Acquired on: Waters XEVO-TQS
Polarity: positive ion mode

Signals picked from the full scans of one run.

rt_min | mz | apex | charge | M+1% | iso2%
4.43 | 150.168 | 3.4e6 | - | - | -
4.43 | 180.314 | 3.3e6 | - | - | -
4.43 | 198.876 | 3.2e6 | - | - | -
4.44 | 282.979 | 6.0e6 | - | - | -
4.44 | 282.531 | 4.8e6 | - | - | -
4.44 | 194.076 | 4.4e6 | - | - | -
4.44 | 183.451 | 4.4e6 | - | - | -
4.44 | 144.536 | 4.4e6 | - | - | -
4.44 | 149.848 | 4.1e6 | - | - | -
4.44 | 143.896 | 4.1e6 | - | - | -
4.44 | 301.028 | 4.1e6 | - | - | -
4.44 | 59.345 | 3.9e6 | - | - | -
4.44 | 149.720 | 3.7e6 | - | - | -
4.44 | 142.231 | 3.4e6 | - | - | -
4.44 | 141.015 | 3.4e6 | - | - | -
4.44 | 199.580 | 3.2e6 | - | - | -
4.44 | 198.940 | 3.0e6 | - | - | -
4.44 | 140.503 | 2.9e6 | - | - | -
4.46 | 150.104 | 4.5e6 | - | - | -
4.46 | 278.754 | 4.3e6 | - | - | -
4.46 | 344.040 | 3.9e6 | - | - | -
4.46 | 99.220 | 3.7e6 | - | - | -
4.46 | 143.960 | 3.6e6 | - | - | -
4.46 | 127.510 | 3.5e6 | - | - | -
4.46 | 199.068 | 3.5e6 | - | - | -
4.46 | 278.562 | 3.5e6 | - | - | -
4.46 | 144.152 | 3.3e6 | - | - | -
4.48 | 149.784 | 4.9e6 | - | - | -
4.48 | 143.768 | 4.2e6 | - | - | -
4.48 | 343.976 | 4.1e6 | - | - | -
4.48 | 125.974 | 3.4e6 | - | - | -
4.48 | 116.053 | 3.3e6 | - | - | -
4.48 | 84.691 | 3.3e6 | - | - | -
4.49 | 184.219 | 6.1e6 | - | - | -
4.49 | 133.847 | 3.7e6 | - | - | -
4.49 | 85.075 | 3.6e6 | - | - | -
4.51 | 157.145 | 3.7e6 | - | - | -
4.51 | 176.794 | 3.6e6 | - | - | -
4.51 | 190.747 | 3.4e6 | - | - | -
4.51 | 176.730 | 3.1e6 | - | - | -
4.53 | 110.485 | 6.6e6 | - | - | -
4.53 | 283.107 | 4.4e6 | - | - | -
4.53 | 125.846 | 3.2e6 | - | - | -
4.54 | 166.681 | 5.0e6 | - | - | -
4.54 | 74.130 | 4.7e6 | - | - | -
4.54 | 194.012 | 4.6e6 | - | - | -
4.56 | 166.105 | 1.3e7 | - | - | -
4.56 | 165.977 | 1.0e7 | - | - | -
4.56 | 165.465 | 7.8e6 | - | - | -
4.56 | 165.401 | 6.3e6 | - | - | -
4.56 | 166.361 | 5.8e6 | - | - | -
4.56 | 123.670 | 4.7e6 | - | - | -
4.56 | 166.937 | 4.5e6 | - | - | -
4.56 | 164.313 | 4.5e6 | - | - | -
4.56 | 157.017 | 4.4e6 | - | - | -
4.56 | 87.379 | 4.3e6 | - | - | -
4.56 | 167.129 | 4.3e6 | - | - | -
4.56 | 129.942 | 4.3e6 | - | - | -
4.56 | 123.542 | 4.1e6 | - | - | -
4.56 | 149.720 | 4.1e6 | - | - | -
4.56 | 166.745 | 4.0e6 | - | - | -
4.56 | 149.528 | 3.8e6 | - | - | -
4.56 | 112.917 | 3.5e6 | - | - | -
4.58 | 165.785 | 1.2e7 | - | - | -
4.58 | 166.233 | 1.2e7 | - | - | -
4.58 | 166.169 | 1.2e7 | - | - | -
4.58 | 166.297 | 8.9e6 | - | - | -
4.58 | 226.590 | 6.8e6 | - | - | -
4.58 | 193.948 | 5.6e6 | - | - | -
4.58 | 123.862 | 5.6e6 | - | - | -
4.58 | 283.171 | 5.4e6 | - | - | -
4.58 | 140.631 | 3.9e6 | - | - | -
4.58 | 193.499 | 3.7e6 | - | - | -
4.58 | 200.220 | 3.6e6 | - | - | -
4.58 | 133.719 | 3.6e6 | - | - | -
4.58 | 162.265 | 3.5e6 | - | - | -
4.59 | 111.189 | 1.2e7 | - | - | -
4.59 | 98.068 | 5.3e6 | - | - | -
4.59 | 128.342 | 5.1e6 | - | - | -
4.59 | 166.425 | 4.4e6 | - | - | -
4.59 | 166.809 | 4.0e6 | - | - | -
4.59 | 167.065 | 4.0e6 | - | - | -
4.59 | 160.601 | 3.6e6 | - | - | -
4.59 | 84.755 | 3.5e6 | - | - | -
4.59 | 190.875 | 3.3e6 | - | - | -
4.59 | 278.498 | 2.9e6 | - | - | -
4.59 | 279.138 | 2.7e6 | - | - | -
4.61 | 143.063 | 6.2e6 | - | - | -
4.61 | 98.196 | 5.1e6 | - | - | -
4.61 | 176.858 | 4.8e6 | - | - | -
4.61 | 124.182 | 4.2e6 | - | - | -
4.61 | 142.615 | 4.1e6 | - | - | -
4.61 | 167.001 | 4.0e6 | - | - | -
4.61 | 160.665 | 3.7e6 | - | - | -
4.61 | 124.950 | 3.6e6 | - | - | -
4.63 | 144.728 | 5.7e6 | - | - | -
4.63 | 123.734 | 4.7e6 | - | - | -
4.63 | 147.736 | 3.4e6 | - | - | -
4.65 | 97.684 | 4.7e6 | - | - | -
4.65 | 166.873 | 4.2e6 | - | - | -
4.65 | 198.748 | 4.1e6 | - | - | -
4.65 | 278.690 | 3.6e6 | - | - | -
4.65 | 125.014 | 3.4e6 | - | - | -
4.65 | 161.177 | 3.2e6 | - | - | -
4.66 | 141.655 | 4.7e6 | - | - | -
4.66 | 282.787 | 4.6e6 | - | - | -
4.66 | 193.628 | 4.5e6 | - | - | -
4.66 | 161.113 | 3.5e6 | - | - | -
4.66 | 129.174 | 3.5e6 | - | - | -
4.68 | 123.606 | 5.4e6 | - | - | -
4.68 | 117.781 | 4.0e6 | - | - | -
4.68 | 125.206 | 3.6e6 | - | - | -
4.68 | 158.361 | 3.6e6 | - | - | -
4.68 | 156.377 | 3.1e6 | - | - | -
4.70 | 227.422 | 6.1e6 | - | - | -
4.70 | 84.691 | 4.3e6 | - | - | -
4.70 | 149.656 | 4.2e6 | - | - | -
4.70 | 143.896 | 3.9e6 | - | - | -
4.70 | 198.876 | 3.7e6 | - | - | -
4.71 | 282.595 | 4.5e6 | - | - | -
4.71 | 198.940 | 3.7e6 | - | - | -
4.73 | 278.946 | 4.5e6 | - | - | -
4.73 | 145.240 | 4.2e6 | - | - | -
4.73 | 142.167 | 4.0e6 | - | - | -
4.73 | 140.567 | 4.0e6 | - | - | -
4.73 | 73.554 | 3.8e6 | - | - | -
4.73 | 159.129 | 3.7e6 | - | - | -
4.73 | 84.627 | 3.7e6 | - | - | -
4.73 | 167.193 | 3.4e6 | - | - | -
4.73 | 300.708 | 2.9e6 | - | - | -
4.75 | 282.851 | 5.3e6 | - | - | -
4.75 | 343.911 | 5.0e6 | - | - | -
4.75 | 194.204 | 4.5e6 | - | - | -
4.75 | 55.952 | 3.7e6 | - | - | -
4.75 | 74.194 | 3.3e6 | - | - | -
4.75 | 282.659 | 3.2e6 | - | - | -
4.76 | 110.805 | 1.2e7 | - | - | -
4.76 | 227.294 | 1.1e7 | - | - | -
4.76 | 161.049 | 4.1e6 | - | - | -
4.76 | 343.719 | 3.9e6 | - | - | -
4.76 | 140.951 | 3.8e6 | - | - | -
4.76 | 300.964 | 3.7e6 | - | - | -
4.76 | 149.592 | 3.5e6 | - | - | -
4.76 | 166.937 | 3.3e6 | - | - | -
4.76 | 178.138 | 3.2e6 | - | - | -
4.78 | 227.038 | 9.6e6 | - | - | -
4.78 | 145.112 | 6.2e6 | - | - | -
4.78 | 278.882 | 4.5e6 | - | - | -
4.78 | 343.976 | 4.0e6 | - | - | -
4.78 | 156.697 | 4.0e6 | - | - | -
4.78 | 149.784 | 3.8e6 | - | - | -
4.78 | 194.012 | 3.7e6 | - | - | -
4.78 | 98.452 | 3.6e6 | - | - | -
4.80 | 97.812 | 5.0e6 | - | - | -
4.80 | 199.580 | 4.9e6 | - | - | -
4.80 | 123.478 | 4.2e6 | - | - | -
4.81 | 110.933 | 1.2e7 | - | - | -
4.81 | 282.723 | 4.8e6 | - | - | -
4.81 | 344.168 | 4.6e6 | - | - | -
4.81 | 161.433 | 4.3e6 | - | - | -
4.81 | 144.472 | 3.7e6 | - | - | -
4.81 | 343.784 | 3.6e6 | - | - | -
4.83 | 84.819 | 6.6e6 | - | - | -
4.83 | 108.693 | 5.4e6 | - | - | -
4.83 | 108.757 | 5.4e6 | - | - | -
4.83 | 283.107 | 4.0e6 | - | - | -
4.85 | 226.974 | 1.1e7 | - | - | -
4.85 | 227.230 | 1.0e7 | - | - | -
4.85 | 227.358 | 6.8e6 | - | - | -
4.85 | 109.077 | 6.7e6 | - | - | -
4.85 | 108.885 | 6.2e6 | - | - | -
4.85 | 108.949 | 5.1e6 | - | - | -
4.85 | 109.013 | 4.6e6 | - | - | -
4.85 | 344.104 | 4.4e6 | - | - | -
4.85 | 109.269 | 4.3e6 | - | - | -
4.85 | 125.654 | 4.1e6 | - | - | -
4.85 | 167.129 | 3.7e6 | - | - | -
4.85 | 199.068 | 3.7e6 | - | - | -
4.85 | 176.986 | 3.6e6 | - | - | -
4.85 | 177.114 | 3.5e6 | - | - | -
4.86 | 110.997 | 1.1e7 | - | - | -
4.86 | 226.526 | 6.2e6 | - | - | -
4.86 | 124.118 | 4.9e6 | - | - | -
4.86 | 124.886 | 4.3e6 | - | - | -
4.86 | 125.846 | 4.2e6 | - | - | -
4.86 | 56.144 | 3.8e6 | - | - | -
4.86 | 124.694 | 3.7e6 | - | - | -
4.86 | 126.230 | 3.6e6 | - | - | -
4.86 | 117.717 | 3.0e6 | - | - | -
4.88 | 97.620 | 4.7e6 | - | - | -
4.88 | 129.750 | 4.5e6 | - | - | -
4.88 | 129.174 | 4.4e6 | - | - | -
4.88 | 84.883 | 4.1e6 | - | - | -
4.88 | 125.974 | 3.9e6 | - | - | -
4.88 | 141.015 | 3.9e6 | - | - | -
4.88 | 96.596 | 3.8e6 | - | - | -
4.88 | 118.101 | 3.6e6 | - | - | -
4.88 | 160.857 | 3.6e6 | - | - | -
4.88 | 194.140 | 3.4e6 | - | - | -
4.88 | 126.102 | 3.2e6 | - | - | -
